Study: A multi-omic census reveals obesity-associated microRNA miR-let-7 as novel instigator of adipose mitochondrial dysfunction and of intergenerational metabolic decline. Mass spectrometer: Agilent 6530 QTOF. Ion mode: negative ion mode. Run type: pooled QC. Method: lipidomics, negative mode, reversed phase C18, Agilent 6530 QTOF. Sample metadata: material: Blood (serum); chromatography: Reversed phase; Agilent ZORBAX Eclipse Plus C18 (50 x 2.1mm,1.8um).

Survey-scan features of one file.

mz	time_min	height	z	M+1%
101.005	4.00	2.2e3	-	-
901.549	4.00	1.5e3	1	56
300.015	4.00	1.1e3	-	-
374.997	4.01	1.8e3	-	-
335.038	4.01	1.3e3	-	-
219.009	4.01	1.2e3	-	-
761.556	4.03	1.8e3	-	-
655.425	4.04	1.6e3	-	-
223.145	4.04	1.5e3	-	-
423.149	4.04	1.5e3	-	-
763.553	4.04	1.5e3	-	-
615.486	4.05	3.0e3	-	-
740.524	4.05	2.5e3	1	44
276.997	4.05	2.0e3	-	-
626.483	4.05	1.9e3	1	41
195.087	4.05	1.3e3	-	-
311.297	4.05	1.1e3	-	-
666.473	4.06	2.8e3	1	40
1081.696	4.06	2.0e3	-	-
337.232	4.06	1.9e3	-	-
788.525	4.06	1.8e3	-	-
836.529	4.07	1.8e3	-	-
146.973	4.07	1.3e3	-	-
482.156	4.07	1.2e3	-	-
764.530	4.08	3.0e3	1	57
233.033	4.08	1.5e3	-	-
916.525	4.09	2.0e3	1	44
335.299	4.09	1.8e3	1	34
422.146	4.09	1.8e3	-	-
1082.701	4.09	1.3e3	-	-
997.523	4.09	1.1e3	-	-
285.183	4.09	1.3e3	-	-
719.489	4.09	1.2e3	1	62
646.508	4.09	1.1e3	-	-
353.206	4.10	2.5e3	-	-
423.330	4.10	2.4e3	-	-
686.521	4.10	2.1e3	1	49
311.175	4.10	1.6e3	-	-
1021.526	4.11	3.0e3	1	63
1225.742	4.11	1.9e3	1	62
397.334	4.11	1.9e3	1	38
1079.682	4.11	1.4e3	1	69
431.174	4.11	1.1e3	-	-
277.188	4.12	2.3e3	-	-
918.612	4.12	2.2e3	1	56
1015.507	4.12	1.4e3	1	61
195.085	4.12	1.4e3	-	-
1103.528	4.13	2.6e3	1	65
305.219	4.13	2.0e3	-	-
233.036	4.13	1.7e3	-	-
1119.492	4.13	1.6e3	1	68
1037.491	4.13	1.5e3	1	62
253.037	4.13	1.3e3	-	-
403.127	4.13	1.1e3	-	-
718.548	4.14	1.5e3	-	-
1185.529	4.14	1.3e3	-	-
146.977	4.14	1.2e3	-	-
894.584	4.14	1.1e3	1	75
605.484	4.15	1.9e3	-	-
430.160	4.15	1.6e3	-	-
359.002	4.15	1.5e3	-	-
422.141	4.16	2.2e3	-	-
684.487	4.16	1.7e3	-	-
269.095	4.16	1.4e3	-	-
685.518	4.16	1.4e3	-	-
219.013	4.16	1.1e3	-	-
224.031	4.18	2.6e3	-	-
217.126	4.18	1.9e3	-	-
388.032	4.18	1.3e3	-	-
403.007	4.18	1.1e3	-	-
1005.576	4.19	1.4e3	1	64
941.537	4.20	2.7e3	1	54
461.365	4.20	2.5e3	-	-
1001.611	4.21	2.8e3	1	59
340.128	4.21	1.6e3	-	-
195.088	4.21	1.4e3	-	-
283.042	4.22	1.5e3	-	-
203.036	4.22	1.2e3	-	-
113.074	4.23	2.6e3	-	-
462.371	4.23	1.5e3	-	-
375.182	4.23	1.2e3	-	-
160.064	4.23	1.1e3	-	-
266.153	4.24	1.1e3	-	-
908.541	4.24	1.7e3	-	-
1048.550	4.24	1.2e3	-	-
233.033	4.25	1.6e3	-	-
253.039	4.25	1.4e3	-	-
375.184	4.25	1.2e3	-	-
983.011	4.25	1.1e3	-	-
155.004	4.26	1.7e3	-	-
203.031	4.26	1.4e3	-	-
441.256	4.26	1.4e3	-	-
1129.541	4.26	1.3e3	1	64
827.513	4.26	1.1e3	1	68
907.535	4.27	2.3e3	-	-
1047.543	4.27	1.8e3	-	-
862.552	4.27	1.5e3	-	-
311.173	4.27	1.4e3	-	-
500.177	4.28	1.1e3	-	-
467.312	4.28	1.1e3	-	-
423.148	4.29	1.8e3	-	-
151.002	4.29	1.6e3	-	-
829.568	4.29	1.5e3	1	83
911.565	4.29	1.1e3	1	70
335.039	4.29	1.4e3	-	-
779.588	4.29	1.3e3	1	51
911.574	4.29	1.1e3	1	75
769.506	4.30	2.1e3	1	43
495.369	4.30	1.4e3	-	-
269.091	4.30	1.4e3	-	-
441.264	4.30	1.2e3	-	-
195.083	4.31	1.3e3	-	-
628.500	4.32	2.5e3	1	49
847.537	4.32	2.1e3	1	65
283.037	4.32	1.5e3	-	-
352.217	4.32	1.3e3	-	-
712.537	4.32	1.3e3	1	50
777.576	4.33	2.4e3	1	56
134.050	4.33	1.2e3	-	-
101.009	4.34	2.0e3	-	-
403.125	4.34	1.2e3	-	-
878.618	4.34	1.3e3	1	53
253.035	4.34	1.3e3	-	-
917.543	4.36	1.3e3	-	-
221.008	4.36	1.2e3	-	-
219.010	4.37	1.2e3	-	-
217.126	4.38	1.9e3	-	-
223.144	4.38	1.5e3	-	-
760.562	4.38	1.2e3	-	-
917.536	4.38	1.3e3	1	61
551.035	4.39	2.9e3	-	-
423.150	4.40	1.5e3	-	-
233.036	4.40	1.3e3	-	-
785.580	4.40	1.3e3	1	55
953.544	4.40	1.2e3	1	61
742.539	4.41	1.9e3	1	60
721.504	4.42	1.7e3	1	54
113.074	4.43	2.5e3	-	-
874.580	4.43	1.6e3	-	-
415.309	4.43	1.4e3	-	-
321.006	4.43	1.2e3	-	-
375.180	4.43	1.1e3	-	-
822.593	4.44	2.7e3	1	55
771.528	4.44	2.3e3	1	40
393.300	4.44	2.0e3	1	34
766.540	4.44	1.9e3	1	72
378.103	4.44	1.1e3	-	-
892.548	4.44	1.1e3	1	72
795.555	4.46	2.6e3	1	56
101.004	4.46	2.0e3	-	-
709.021	4.46	1.8e3	-	-
417.039	4.46	1.1e3	-	-
225.015	4.47	1.8e3	-	-
633.036	4.47	1.8e3	-	-
359.004	4.47	1.4e3	-	-
160.978	4.47	1.4e3	-	-
791.545	4.47	1.3e3	1	70
403.010	4.47	1.1e3	-	-
155.009	4.48	1.5e3	-	-
712.920	4.49	1.3e3	2	92
870.551	4.50	1.7e3	-	-
455.015	4.50	1.1e3	-	-
913.581	4.52	1.6e3	1	84
897.555	4.52	1.6e3	1	60
352.217	4.52	1.3e3	-	-
224.029	4.53	2.9e3	-	-
340.130	4.53	1.5e3	-	-
335.040	4.53	1.5e3	-	-
285.185	4.53	1.3e3	-	-
291.012	4.53	2.5e3	-	-
223.144	4.53	1.5e3	-	-
209.009	4.53	1.4e3	-	-
373.015	4.54	2.0e3	-	-
155.004	4.54	1.7e3	-	-
269.095	4.54	1.7e3	-	-
837.553	4.54	1.4e3	-	-
1171.593	4.54	1.1e3	1	64
89.028	4.55	3.1e3	-	-
401.138	4.55	1.8e3	-	-
335.037	4.55	1.8e3	-	-
419.315	4.55	1.7e3	-	-
860.589	4.55	1.5e3	-	-
297.087	4.55	1.3e3	-	-
1089.592	4.56	1.8e3	1	58
1002.579	4.56	1.3e3	1	41
388.033	4.56	1.3e3	-	-
195.088	4.56	1.2e3	-	-
1165.576	4.56	1.2e3	1	63
756.560	4.56	1.1e3	-	-
382.016	4.56	1.1e3	-	-
219.009	4.56	1.1e3	-	-
1007.591	4.57	2.9e3	1	60
737.537	4.57	2.4e3	1	64
225.010	4.57	2.4e3	-	-
181.074	4.57	2.3e3	-	-
422.140	4.57	2.3e3	-	-
1083.576	4.57	1.7e3	1	64
725.930	4.57	1.1e3	-	-
919.570	4.58	2.9e3	-	-
155.010	4.58	1.8e3	-	-
